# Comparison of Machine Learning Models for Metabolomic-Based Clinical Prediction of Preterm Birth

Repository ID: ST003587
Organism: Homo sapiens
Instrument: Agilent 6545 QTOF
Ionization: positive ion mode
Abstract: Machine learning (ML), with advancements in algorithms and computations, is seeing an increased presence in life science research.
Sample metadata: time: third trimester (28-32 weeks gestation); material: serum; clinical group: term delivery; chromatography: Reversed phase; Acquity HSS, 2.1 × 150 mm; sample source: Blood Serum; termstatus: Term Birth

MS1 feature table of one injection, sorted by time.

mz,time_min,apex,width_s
432.209,3.81,1.0e3,3
195.063,3.81,1.0e3,4
617.314,3.81,9.5e2,10
379.183,3.81,8.6e2,4
236.090,3.81,6.0e2,7
171.113,3.82,3.7e3,3
178.084,3.82,3.3e3,3
193.084,3.82,2.0e3,4
205.084,3.82,1.9e3,4
546.296,3.82,1.6e3,15
344.157,3.82,7.2e2,4
410.227,3.82,6.4e2,4
464.235,3.82,5.6e2,4
156.102,3.82,5.6e2,5
221.078,3.82,2.5e3,4
158.154,3.82,1.8e3,3
174.058,3.82,1.1e3,3
139.075,3.82,8.9e2,4
295.131,3.83,1.1e3,4
243.083,3.83,7.8e2,6
446.226,3.83,7.8e2,17
315.148,3.83,7.3e2,3
123.117,3.83,5.9e2,6
167.068,3.83,5.8e2,5
408.248,3.83,5.6e2,12
243.120,3.83,2.3e3,12
272.123,3.83,6.2e2,7
153.091,3.83,5.5e2,6
248.127,3.84,1.1e3,4
182.035,3.84,1.0e3,4
294.132,3.85,2.9e3,5
111.080,3.85,1.6e3,6
134.547,3.85,9.6e2,6
210.081,3.85,9.3e2,6
291.132,3.85,8.0e2,4
160.054,3.85,6.9e2,5
506.303,3.85,6.5e2,13
197.128,3.85,5.9e2,3
246.170,3.85,3.3e3,4
188.070,3.85,2.2e3,4
97.065,3.85,1.0e3,6
169.133,3.85,8.5e2,3
217.105,3.85,5.4e2,5
307.128,3.86,6.2e2,8
229.141,3.86,5.7e2,3
152.107,3.86,5.6e2,8
335.162,3.86,5.1e2,5
182.085,3.86,5.0e2,3
361.172,3.86,7.6e2,3
281.134,3.86,5.0e2,20
483.256,3.87,3.2e3,16
505.301,3.87,2.6e3,10
237.109,3.87,1.3e3,4
556.309,3.87,1.0e3,9
215.089,3.87,9.9e2,4
370.106,3.87,5.1e2,4
168.019,3.87,5.1e2,3
524.283,3.88,1.2e3,3
256.024,3.88,9.8e2,3
215.029,3.89,1.1e3,4
250.084,3.89,9.3e2,6
256.154,3.89,6.3e2,3
171.065,3.89,3.3e3,4
138.091,3.89,3.0e3,4
242.175,3.89,2.6e3,4
224.163,3.89,9.9e2,5
309.181,3.89,6.7e2,8
346.221,3.89,5.5e2,3
302.085,3.89,5.4e2,4
299.146,3.90,1.3e3,5
273.064,3.90,8.4e2,7
104.536,3.90,8.2e2,3
191.044,3.90,7.4e2,3
125.523,3.91,5.3e2,5
529.294,3.92,2.1e3,15
233.126,3.92,1.8e3,6
330.178,3.92,1.6e3,3
240.159,3.92,1.0e3,3
280.123,3.92,5.1e2,9
208.094,3.92,1.4e3,4
179.127,3.92,1.0e3,3
258.206,3.92,6.8e2,3
295.131,3.93,1.2e3,4
88.039,3.93,1.1e3,4
437.224,3.93,7.2e2,4
352.222,3.93,5.6e2,4
144.102,3.93,3.4e3,3
225.159,3.93,2.6e3,4
125.107,3.93,1.6e3,3
338.192,3.93,9.9e2,3
445.230,3.93,8.1e2,5
172.097,3.93,5.6e2,6
191.030,3.93,5.1e2,4
147.042,3.94,3.7e3,3
214.007,3.94,2.1e3,4
289.125,3.94,1.7e3,4
521.295,3.94,1.2e3,10
490.251,3.94,1.1e3,5
265.154,3.94,8.4e2,3
148.562,3.94,6.0e2,4
323.112,3.94,5.5e2,3
101.020,3.95,2.6e3,3
194.117,3.95,1.7e3,5
206.012,3.95,1.6e3,4
124.076,3.95,1.5e3,4
327.200,3.95,7.9e2,3
259.054,3.95,5.7e2,6
128.070,3.95,5.1e2,5
344.227,3.96,2.6e3,3
247.079,3.96,2.4e3,3
105.033,3.96,1.9e3,3
176.068,3.96,1.4e3,3
202.048,3.96,1.1e3,4
256.116,3.96,1.0e3,3
80.507,3.96,8.7e2,3
126.530,3.96,7.0e2,3
181.122,3.96,5.8e2,4
413.215,3.96,5.5e2,4
125.541,3.96,5.4e2,7
255.170,3.96,2.0e3,4
170.081,3.96,1.4e3,4
320.125,3.96,1.1e3,3
121.534,3.96,8.3e2,4
211.058,3.96,6.3e2,4
303.133,3.96,5.9e2,6
203.029,3.97,1.1e3,4
214.045,3.97,6.3e2,5
345.177,3.97,1.7e3,4
471.256,3.97,5.4e2,10
499.251,3.98,1.9e3,4
229.141,3.98,8.5e2,4
548.293,3.98,8.1e2,8
686.372,3.98,7.0e2,10
269.185,3.98,6.6e2,3
488.270,3.98,5.3e2,6
654.346,3.98,3.3e3,4
183.101,3.98,2.3e3,9
478.251,3.98,2.0e3,7
427.230,3.98,7.0e2,7
265.104,3.98,6.5e2,8
284.160,3.98,5.2e2,4
543.278,3.99,2.3e3,7
361.172,3.99,6.3e2,2
764.430,3.99,1.8e3,5
631.329,3.99,7.0e2,12
559.309,4.00,3.8e3,6
388.219,4.00,2.5e3,3
151.073,4.00,2.2e3,4
158.048,4.00,2.2e3,3
189.013,4.00,1.8e3,3
501.267,4.00,1.1e3,16
557.293,4.00,9.3e2,18
154.050,4.00,8.9e2,3
655.349,4.00,8.6e2,5
386.204,4.01,1.9e3,14
137.534,4.01,1.4e3,4
473.272,4.01,5.1e2,5
199.058,4.01,9.1e2,4
444.246,4.01,6.0e2,21
363.161,4.02,1.9e3,3
305.148,4.02,1.3e3,3
261.067,4.02,6.0e2,5
179.068,4.02,2.8e3,4
390.248,4.02,2.6e3,5
728.382,4.02,1.9e3,5
839.449,4.02,1.2e3,7
208.094,4.02,1.1e3,4
612.334,4.02,1.0e3,20
603.334,4.02,7.9e2,9
113.096,4.02,6.5e2,4
290.158,4.02,5.8e2,5
253.104,4.03,3.2e3,3
595.327,4.03,8.9e2,14
301.151,4.03,7.4e2,3
307.162,4.03,7.4e2,4
667.377,4.03,1.3e3,7
504.267,4.03,5.4e2,17
317.155,4.03,5.0e2,8
251.088,4.04,1.3e3,4
270.191,4.04,6.6e2,3
176.105,4.04,5.0e2,2
180.100,4.05,1.2e3,7
189.050,4.05,9.2e2,3
196.058,4.05,6.7e2,4
174.112,4.05,6.3e2,3
213.073,4.05,3.6e3,3
524.283,4.05,2.3e3,8
190.084,4.05,8.2e2,3
142.976,4.05,5.4e2,48
463.290,4.07,1.2e3,4
284.185,4.07,5.4e2,5
293.185,4.07,1.2e3,4
97.065,4.07,9.9e2,9
155.107,4.07,8.2e2,4
192.100,4.07,7.0e2,12
123.092,4.07,6.8e2,6
100.075,4.08,2.1e3,8
95.086,4.08,1.1e3,11
165.048,4.08,5.8e2,4
519.316,4.08,5.4e2,17
